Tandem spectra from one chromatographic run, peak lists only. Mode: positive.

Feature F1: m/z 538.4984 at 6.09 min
mz,intensity
191.0030,16
201.0023,15
309.1761,14
312.9413,16
321.9287,17
342.9049,14
345.1061,13
411.9547,29
424.4162,14
430.4888,13
460.9440,17
470.0013,15
479.0216,15
481.2446,16
492.9796,15
498.4901,16
498.6723,15
507.4934,100

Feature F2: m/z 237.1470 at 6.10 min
mz,intensity
85.0114,8
87.0451,9
97.1032,9
112.0782,10
132.9055,10
137.1006,9
149.0129,12
151.0813,8
154.0742,9
155.9831,11
156.1020,8
177.0070,12
177.0427,8
192.9997,9
195.1026,17
217.0275,8
231.9302,10
237.1498,100

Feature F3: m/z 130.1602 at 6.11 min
mz,intensity
100.9915,9
103.9546,11
106.0225,4
117.9373,9
119.0250,9
121.9695,15
122.0162,8
130.1596,100

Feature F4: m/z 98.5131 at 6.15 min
mz,intensity
78.0012,12
87.0046,63
96.0112,100
97.0098,10

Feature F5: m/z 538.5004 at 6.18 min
mz,intensity
121.0627,12
165.0267,13
205.0292,12
210.9565,16
212.8917,14
243.0040,12
247.9315,12
250.9145,18
253.9817,12
283.0888,13
309.0459,16
361.1987,13
399.6583,13
453.4547,17
498.4923,43
507.4943,100
528.9877,13
535.2806,17

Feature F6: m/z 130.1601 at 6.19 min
mz,intensity
80.9323,6
82.9371,2
85.0394,5
86.0610,4
90.9028,10
90.9478,4
91.9028,4
93.0203,7
102.0246,6
107.9409,9
113.0582,9
119.0014,5
119.9567,4
121.9673,16
122.0202,4
128.0237,6
128.0601,5
130.1593,100

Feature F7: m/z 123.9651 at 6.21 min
mz,intensity
79.0548,51
81.0714,24
95.0871,35
97.0306,25
97.0665,21
99.9500,23
105.9547,15
109.9445,18
113.9634,42
115.9443,13
116.9710,23
123.9653,100

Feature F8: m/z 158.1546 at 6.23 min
mz,intensity
89.9401,2
93.0242,3
102.0913,17
103.1326,2
114.9163,2
117.9130,3
117.9365,2
125.0053,3
139.0606,2
150.9851,1
153.9544,2
156.0063,4
158.1548,100

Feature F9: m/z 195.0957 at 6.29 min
mz,intensity
84.9546,18
103.9576,21
105.0718,29
109.9594,89
111.9537,19
115.9586,21
124.9746,29
125.0387,26
131.0027,46
135.0458,55
137.0575,28
149.0183,45
153.9491,42
154.9472,21
171.9629,38
176.0374,25
190.9988,22
195.0936,100

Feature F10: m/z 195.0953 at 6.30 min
mz,intensity
109.9616,31
112.9223,24
119.9514,28
135.0464,100
138.0671,28
143.9979,47
147.9955,24
153.9516,59
154.9665,24
154.9887,30
161.0446,27
161.1300,25
171.9600,57
172.9458,43
179.0357,24
181.0014,26
182.0818,28
190.9899,42

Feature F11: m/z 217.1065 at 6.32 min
mz,intensity
81.0660,13
83.0843,13
97.9863,13
105.0330,11
109.0120,13
114.9800,10
124.0882,11
151.9385,10
157.0282,15
159.0266,13
170.9803,13
173.0671,16
177.0228,17
180.1510,11
183.0215,15
195.0216,24
204.0198,17
217.1047,100

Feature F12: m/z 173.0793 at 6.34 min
mz,intensity
84.9606,28
90.9746,21
108.9791,17
115.0750,15
115.9480,16
116.0024,17
122.0173,45
127.1125,16
131.0379,18
131.9296,90
131.9803,17
132.0014,31
133.9313,16
149.9407,41
150.0147,100
167.0250,16
167.9504,37
173.0812,58

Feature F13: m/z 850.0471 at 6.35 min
mz,intensity
177.9900,4
187.1155,6
227.9299,7
236.9637,5
245.9383,5
248.9211,10
276.9706,4
360.9149,5
429.9244,5
441.9969,5
451.9541,6
484.7833,6
655.9831,6
675.9752,7
711.1394,5
807.9967,100
808.9972,18
850.0581,13

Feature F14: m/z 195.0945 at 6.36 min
mz,intensity
89.0617,21
98.9869,19
104.9897,16
109.9586,23
114.9599,18
132.9626,17
135.0439,29
146.0581,25
152.9395,20
163.0103,26
167.9797,31
169.0842,21
170.9777,25
171.9589,21
173.0186,17
184.0838,25
184.9934,17
195.0914,100

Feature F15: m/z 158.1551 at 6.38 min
mz,intensity
77.0069,7
89.9417,7
96.9964,7
97.9951,5
102.0857,6
103.9546,5
117.9533,7
125.0058,7
128.9515,6
128.9974,12
131.0072,6
133.9700,9
136.0054,6
137.0571,7
140.0729,6
146.9651,5
153.9516,8
158.1543,100

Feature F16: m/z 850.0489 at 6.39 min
mz,intensity
136.0789,5
245.9347,7
259.9361,5
304.8620,5
415.1936,6
512.8182,5
519.0419,6
543.9578,11
571.1287,7
655.9797,5
675.9809,9
696.0084,7
807.9291,5
808.0018,100
809.0018,10
809.0299,10
810.0025,9
850.0499,13

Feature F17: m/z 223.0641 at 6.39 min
mz,intensity
84.9583,20
113.9633,21
119.0567,20
121.0932,23
125.9617,27
132.0026,33
139.0266,22
139.9232,24
154.9415,27
159.9696,26
163.0741,20
166.0067,27
167.9937,36
182.9556,21
194.9469,25
200.0942,20
209.0118,41
223.0636,100

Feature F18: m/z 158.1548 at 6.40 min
mz,intensity
76.9286,17
84.9595,6
97.0097,3
102.0936,5
106.9916,6
113.9664,4
115.9609,13
116.9235,5
125.0509,3
126.9577,3
128.9483,12
135.9485,10
139.1102,6
140.0536,4
146.9636,3
153.9632,5
156.0028,8
158.1561,100

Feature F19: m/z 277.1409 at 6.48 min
mz,intensity
83.0877,11
116.9817,10
147.0044,10
160.9918,7
163.0348,7
165.8992,8
172.9056,8
182.1302,8
205.0662,8
212.9724,8
221.0746,8
225.0720,11
233.0894,11
234.0495,6
247.1373,9
251.0747,7
266.8143,8
277.1387,100

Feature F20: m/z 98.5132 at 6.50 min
mz,intensity
77.9995,9
79.0003,12
83.0511,7
86.0078,19
87.0051,35
88.0079,12
96.0098,100
96.0313,3

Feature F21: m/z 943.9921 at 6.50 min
mz,intensity
93.0702,17
288.8137,13
310.8548,14
338.9271,17
340.8680,14
344.9025,14
350.9098,17
398.0462,14
407.8888,15
430.1675,16
461.8789,14
627.8646,17
673.4461,14
695.9765,18
699.8473,19
704.0553,15
921.9955,14
943.9997,100

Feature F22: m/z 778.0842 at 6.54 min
mz,intensity
152.9339,17
194.9965,16
246.9224,27
279.8567,23
310.3609,16
315.8206,19
316.3063,18
337.0419,17
353.9492,21
499.0784,19
547.9037,24
580.9086,23
660.8065,17
665.5032,17
693.9946,100
735.0638,16
736.0255,40
778.0779,16

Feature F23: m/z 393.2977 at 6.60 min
mz,intensity
80.9486,61
97.0667,72
150.8992,69
194.0047,58
212.0235,56
213.0179,98
235.0178,55
237.9669,80
240.8416,61
243.9379,86
272.0198,75
286.0901,58
301.0066,61
303.0528,61
307.2085,81
316.8989,73
346.8910,59
361.9466,100

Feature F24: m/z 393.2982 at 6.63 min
mz,intensity
100.9911,11
135.0817,10
149.0247,11
174.9022,10
181.0710,10
186.9620,11
209.0495,13
233.1543,10
252.0587,19
260.0807,10
280.9947,13
314.9698,10
323.1472,15
335.9557,12
348.0188,14
350.0074,10
379.3278,12
393.2967,100

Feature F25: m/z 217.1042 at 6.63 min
mz,intensity
80.0571,12
95.0197,13
100.9902,13
124.0864,14
131.0027,23
133.9688,11
152.9552,12
153.0667,14
159.0987,15
165.9831,14
173.1375,11
174.9543,26
177.0139,21
187.1256,13
195.0196,20
204.9568,16
214.0285,12
217.1075,100

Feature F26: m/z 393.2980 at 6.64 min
mz,intensity
131.0085,18
155.0021,15
167.0686,18
199.9945,15
239.0054,15
248.9163,14
261.0624,17
271.0103,14
271.0987,14
284.0084,17
289.0721,18
295.7327,13
310.3456,17
320.9839,17
345.9221,19
352.0159,19
361.0064,29
393.2977,100

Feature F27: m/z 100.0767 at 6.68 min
mz,intensity
86.0186,8
88.0266,11
90.9491,6
96.0148,9
97.0113,13
97.0261,12
100.0762,100

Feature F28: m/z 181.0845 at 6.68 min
mz,intensity
102.9449,17
113.9611,12
121.0683,12
123.0813,38
126.9819,16
133.0142,13
134.9409,17
137.9707,12
140.9515,15
141.9605,49
157.9363,21
158.9789,18
159.9641,21
163.0000,16
163.9849,13
164.9843,21
179.0540,17
181.0833,100

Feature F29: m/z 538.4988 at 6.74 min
mz,intensity
139.0066,11
151.0102,12
166.0791,11
213.0260,11
217.0515,11
250.9167,12
253.0237,12
274.1004,15
341.8799,12
402.9290,11
436.7426,12
454.9309,15
488.1107,12
498.4864,45
507.4959,100
507.9978,16
516.5000,14
528.9916,12

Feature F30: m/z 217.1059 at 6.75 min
mz,intensity
75.0458,13
128.9883,12
134.9965,10
135.9316,16
135.9656,12
143.9980,11
154.9886,12
155.9585,15
156.9745,12
169.9874,12
173.0110,9
174.9553,11
174.9894,12
175.0951,11
177.0066,11
195.0181,13
199.1023,11
217.1041,100

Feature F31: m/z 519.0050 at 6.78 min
mz,intensity
183.1010,15
200.0221,16
212.0324,20
232.9781,18
248.8842,14
293.0873,20
350.8650,15
365.1032,14
388.3975,19
396.1920,14
408.9492,15
409.9231,16
451.9837,16
479.6591,15
498.4937,48
498.9916,23
507.4964,100
507.9970,16

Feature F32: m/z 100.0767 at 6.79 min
mz,intensity
79.0243,8
82.9390,5
88.0060,13
88.0240,19
89.0043,9
97.0316,9
100.0760,100

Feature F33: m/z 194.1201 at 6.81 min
mz,intensity
84.9621,10
97.0676,8
98.9852,7
99.9860,7
107.9574,10
109.9575,8
135.0446,33
149.0105,10
151.9513,9
160.0590,8
169.9584,29
171.9596,15
179.0257,9
182.0696,10
183.0633,9
184.0927,7
189.0089,9
194.1187,100

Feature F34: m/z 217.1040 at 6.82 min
mz,intensity
85.1009,12
112.9965,26
126.9547,12
130.9992,12
133.9272,23
150.0206,25
156.0601,13
160.1228,15
168.9564,13
172.9210,13
177.0153,24
181.0430,13
183.0170,20
183.1108,17
194.9852,13
212.0102,14
212.9925,14
217.1076,100

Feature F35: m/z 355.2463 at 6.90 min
mz,intensity
125.0962,7
161.0204,9
197.1161,11
198.1255,8
210.0948,7
227.1072,7
245.0752,7
266.0299,7
284.0804,8
291.0428,7
292.9335,7
308.0221,7
312.0200,7
313.3264,7
321.9814,8
323.0398,8
332.9615,9
355.2440,100

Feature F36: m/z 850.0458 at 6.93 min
mz,intensity
185.9492,6
195.9981,6
200.9515,5
228.9066,7
229.0153,4
251.1164,4
263.0420,5
299.9300,7
343.7531,6
463.4251,4
471.9604,6
476.9667,5
614.6666,5
724.1469,5
806.0518,5
808.0026,100
809.0095,26
850.0466,24

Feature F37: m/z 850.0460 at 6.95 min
mz,intensity
225.9370,8
226.9130,6
227.9260,7
237.9447,7
245.9386,14
246.9218,7
247.9364,5
317.0358,5
317.9392,9
423.9444,5
543.9514,5
702.5317,6
796.8354,5
807.9996,100
808.9976,14
810.0143,5
824.1956,5
850.0466,9

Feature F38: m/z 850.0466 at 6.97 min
mz,intensity
111.0774,5
159.0616,4
207.0779,5
256.9590,4
320.9120,8
431.9509,6
480.9675,5
523.9556,6
536.0621,4
551.6551,4
563.9697,5
655.9568,5
752.9330,4
808.0012,100
809.0074,12
833.7843,4
843.0009,4
850.0438,11

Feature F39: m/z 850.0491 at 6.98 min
mz,intensity
228.9138,5
236.9600,11
245.9346,7
247.9333,5
269.9524,5
299.9289,7
317.9404,7
318.9246,5
451.9486,6
492.8386,4
543.9717,4
576.2875,6
579.0211,5
801.3755,5
807.9982,100
809.0066,14
810.0000,6
850.0450,32

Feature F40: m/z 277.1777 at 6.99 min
mz,intensity
100.0708,7
123.0829,9
146.9951,8
149.0238,11
162.8282,9
167.0218,12
167.9601,8
173.0664,8
212.8654,9
219.1026,11
231.9509,12
235.2040,10
236.9575,8
248.0808,10
249.0020,8
256.0945,8
260.9573,10
277.1797,100

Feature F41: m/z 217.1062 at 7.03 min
mz,intensity
77.0060,15
91.0529,16
105.0295,23
112.9894,19
131.0000,38
132.0058,15
134.9314,14
139.0076,15
151.9398,32
154.9414,13
163.1139,14
165.0724,16
174.9896,16
188.0024,15
194.9845,24
195.0190,48
208.0537,16
217.1057,100

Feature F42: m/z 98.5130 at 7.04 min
mz,intensity
75.0072,8
78.0013,40
79.1064,15
87.0027,100
88.0067,26
90.0002,21
96.0102,81

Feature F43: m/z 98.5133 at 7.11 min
mz,intensity
87.0067,100
87.0610,19
96.0102,43
96.9967,19

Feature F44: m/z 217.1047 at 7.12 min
mz,intensity
131.0012,20
133.9297,19
144.9912,15
146.9626,14
151.9383,34
153.9774,14
154.9297,20
155.9754,13
162.0200,14
175.9867,20
186.0324,13
189.0406,17
193.9975,14
195.0235,24
201.0608,16
203.1054,17
213.0277,15
217.1056,100

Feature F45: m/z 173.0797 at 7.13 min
mz,intensity
84.9624,16
98.9545,8
104.0086,7
122.0209,17
125.9831,8
131.9310,21
141.9545,8
143.0240,9
149.9404,13
150.0140,20
157.0204,7
158.9737,8
165.0066,6
167.0098,8
167.9500,10
168.0098,8
171.0393,13
173.0791,100

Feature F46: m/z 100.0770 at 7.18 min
mz,intensity
79.0179,8
88.0017,9
88.0230,8
89.0226,7
96.0093,7
97.0102,7
97.0269,6
98.0108,7
100.0766,100

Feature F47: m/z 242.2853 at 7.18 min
mz,intensity
93.0721,11
109.1069,9
114.1374,12
120.9987,9
130.1605,9
132.9694,11
157.0156,16
175.0277,27
181.0828,11
182.9879,9
183.1280,9
185.0795,15
191.0174,8
192.9529,9
203.0196,13
204.8305,10
228.0208,11
242.2838,100

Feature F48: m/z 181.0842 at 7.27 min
mz,intensity
83.0871,14
97.9920,10
99.0795,11
110.0184,14
113.9642,10
119.0851,11
123.0423,50
123.0791,15
139.9651,10
140.9622,15
141.9182,25
141.9606,9
155.9739,17
157.0583,10
159.9705,34
167.0430,12
178.9870,11
181.0849,100

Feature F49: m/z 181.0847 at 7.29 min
mz,intensity
95.0089,11
96.9755,10
97.9683,23
111.9692,9
113.9651,30
123.0420,14
123.0802,22
129.9762,9
138.0697,9
139.1178,9
139.9228,11
141.9575,33
146.0770,11
155.0431,8
156.9235,11
157.9380,9
157.9677,8
181.0837,100

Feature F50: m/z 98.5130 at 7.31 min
mz,intensity
86.0070,14
86.9797,5
87.0059,49
88.0050,3
96.0109,100

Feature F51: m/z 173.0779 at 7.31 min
mz,intensity
88.0135,18
100.9461,13
123.0795,11
127.9991,10
131.9323,19
132.8941,12
133.9331,12
146.9986,12
149.9401,50
150.0145,51
151.9395,20
152.0678,14
154.9610,11
155.9801,11
159.0668,13
166.0020,11
166.9840,11
173.0791,100

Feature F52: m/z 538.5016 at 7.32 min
mz,intensity
99.0444,15
145.9433,22
186.9113,13
194.9669,19
207.0966,17
209.0511,13
242.9759,15
395.4845,35
401.8959,18
414.1823,14
418.8203,14
422.8680,14
451.5021,25
460.4966,15
469.1758,16
498.4838,56
498.9639,13
507.4970,100

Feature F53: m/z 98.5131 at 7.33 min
mz,intensity
78.0000,14
79.0192,48
82.0664,12
87.0059,100
88.0055,13
88.0244,56
94.8901,6
96.0089,46

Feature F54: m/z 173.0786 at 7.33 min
mz,intensity
92.9056,17
93.0720,18
104.0131,27
117.9624,17
131.0016,19
131.9318,64
132.0035,77
135.9942,21
140.0434,20
144.0361,25
148.9438,16
149.9414,64
150.0151,32
160.0944,24
167.0205,21
167.9504,27
169.0044,25
173.0815,100

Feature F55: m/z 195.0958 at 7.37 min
mz,intensity
95.0529,16
95.0843,23
113.0303,11
135.0034,13
135.0434,32
136.9630,14
138.0307,12
138.0649,20
139.0362,14
149.0603,20
149.1341,11
152.9324,13
157.0143,13
167.0689,100
172.9760,15
177.0211,13
182.0740,11
186.0460,13

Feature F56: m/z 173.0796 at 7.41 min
mz,intensity
97.0568,19
97.9941,15
113.0751,20
121.0587,43
122.0207,18
131.9313,62
131.9998,26
132.9279,17
133.0175,20
133.9303,32
143.0035,15
147.0832,21
149.9425,72
150.0159,100
151.0465,19
156.9757,19
165.0075,15
173.0785,80

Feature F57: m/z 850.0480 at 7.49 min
mz,intensity
225.0197,6
246.9174,12
247.9017,5
291.0514,6
313.0496,5
359.9483,8
363.0068,5
451.9589,6
457.0106,6
495.3729,6
584.1967,6
589.2133,5
655.9720,7
675.9705,5
694.8585,6
777.1684,6
807.9986,100
808.9989,30

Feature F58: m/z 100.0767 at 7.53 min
mz,intensity
78.9889,6
88.0234,21
91.9452,4
97.0296,15
97.8723,2
98.0086,5
100.0770,100

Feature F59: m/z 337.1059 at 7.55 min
mz,intensity
97.0666,17
111.0802,16
135.9651,15
156.1099,13
157.0119,22
177.1295,14
184.9829,21
191.0670,16
193.0860,17
203.0073,13
259.0548,18
272.0450,15
276.9494,20
278.0103,16
281.0681,19
295.1956,18
300.0127,17
337.1025,100

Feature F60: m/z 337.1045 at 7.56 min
mz,intensity
83.0857,14
123.1172,13
125.0639,15
131.0002,18
164.0788,16
191.0097,13
207.1413,14
209.0703,13
233.9527,15
240.0150,15
245.0645,14
247.0442,17
252.1900,17
265.0644,17
291.0632,15
331.2140,22
332.2109,13
337.1052,100

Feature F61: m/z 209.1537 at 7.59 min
mz,intensity
83.0237,10
84.9612,17
116.9738,5
119.0010,9
125.9883,29
134.9788,6
141.0209,6
162.0070,6
167.0252,19
168.9273,15
185.0242,8
186.0210,9
191.1764,12
193.1370,7
194.1304,10
202.9997,9
203.0617,8
209.1552,100

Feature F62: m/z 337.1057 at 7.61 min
mz,intensity
110.0622,16
117.9595,15
125.0194,14
149.0082,13
150.8994,13
183.1017,11
235.9548,21
237.0586,12
245.0101,12
275.1248,13
276.0726,11
279.1877,17
291.8563,16
302.9839,13
308.0577,18
322.0304,12
331.2183,13
337.1049,100

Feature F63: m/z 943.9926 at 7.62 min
mz,intensity
100.9499,19
253.1069,14
327.0843,17
333.8680,24
371.8618,15
482.4883,18
492.6798,18
504.1414,15
558.9689,17
562.2542,17
578.0468,16
639.0891,21
677.9277,18
683.0233,15
704.4682,17
855.9237,16
941.1733,17
943.9878,100

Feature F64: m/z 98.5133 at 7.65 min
mz,intensity
87.0064,100
96.0107,89

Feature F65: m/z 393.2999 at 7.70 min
mz,intensity
95.0855,10
109.9885,10
121.0153,13
121.9580,10
122.1015,11
194.9982,13
215.0879,11
220.8538,10
243.0864,11
249.1118,16
282.1852,12
333.1973,13
337.1058,10
342.0848,11
348.0635,12
355.9052,11
368.9812,10
393.2998,100

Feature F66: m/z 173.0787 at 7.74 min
mz,intensity
89.0600,13
92.8971,7
103.1156,12
109.1001,9
131.0040,7
131.9308,100
132.0023,38
132.9609,11
133.0172,11
138.9878,8
149.9439,15
150.0148,14
150.9370,7
155.0663,5
166.1118,12
173.0779,23

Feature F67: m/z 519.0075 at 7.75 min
mz,intensity
95.0864,15
141.0900,18
204.9271,17
218.9893,23
221.0260,16
236.1321,17
310.9691,18
359.0687,15
370.8492,17
390.9056,18
392.9626,16
454.9557,17
456.2155,18
483.2310,15
487.0512,17
498.4961,15
507.4942,100
508.0069,28

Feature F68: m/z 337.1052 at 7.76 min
mz,intensity
111.0799,5
123.1165,5
131.0007,12
133.9418,5
149.0144,9
215.0696,11
239.0205,5
274.0407,5
278.8866,6
293.0011,5
315.0674,6
319.1735,6
321.3083,6
330.8816,5
331.2099,12
335.1445,9
335.2241,10
337.1057,100

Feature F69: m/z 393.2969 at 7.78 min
mz,intensity
124.9929,11
182.8915,9
189.0656,10
197.0821,10
212.0700,16
240.9888,11
249.2624,13
277.9524,11
282.9033,11
287.0319,10
291.1498,10
313.1060,14
319.1828,13
330.9329,13
332.2039,11
379.3212,18
391.2559,29
393.2949,100

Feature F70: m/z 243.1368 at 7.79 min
mz,intensity
84.9619,14
101.0615,12
117.9992,13
150.9773,12
152.0268,12
153.0252,12
153.9787,12
167.1350,18
173.0148,12
174.1275,16
179.0023,11
197.1138,17
201.0141,15
203.9539,13
205.0134,11
209.1209,31
225.2182,17
243.1387,100

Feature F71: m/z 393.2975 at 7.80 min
mz,intensity
146.0029,10
149.0261,10
162.9925,12
185.0119,12
218.9104,12
243.9693,12
262.9667,15
281.0915,11
287.0058,12
289.7719,11
295.1851,13
304.9027,11
321.0062,11
335.1228,11
349.0050,11
364.9478,10
371.2093,10
393.3013,100

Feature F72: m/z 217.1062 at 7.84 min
mz,intensity
84.9577,9
124.9935,14
128.9508,9
133.9276,18
134.9275,10
146.0940,8
149.0112,15
150.0097,10
151.9204,13
167.0263,14
180.1098,9
185.1544,10
189.9930,8
194.0008,10
195.0308,28
195.9357,18
200.8563,10
217.1057,100

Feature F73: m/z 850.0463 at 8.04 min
mz,intensity
111.9804,4
138.0583,5
245.9393,5
248.9111,10
282.1292,4
299.9388,4
319.9314,4
337.0263,4
483.0095,4
651.1063,7
676.9828,4
680.7534,5
693.9938,7
731.8002,4
807.9980,100
808.0966,4
809.0026,11
850.0490,9

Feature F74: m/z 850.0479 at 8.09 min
mz,intensity
150.0644,5
175.9904,8
185.0389,6
248.9155,6
317.9416,4
319.9341,7
375.1394,6
391.0923,4
393.2951,5
431.9477,4
563.9609,10
564.9670,4
675.9750,6
693.9851,4
807.9996,100
808.9982,16
810.0169,6
850.0455,13

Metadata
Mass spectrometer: maXis 4G
Run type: blank
Dataset: Nobel twin study blood plasma
MassIVE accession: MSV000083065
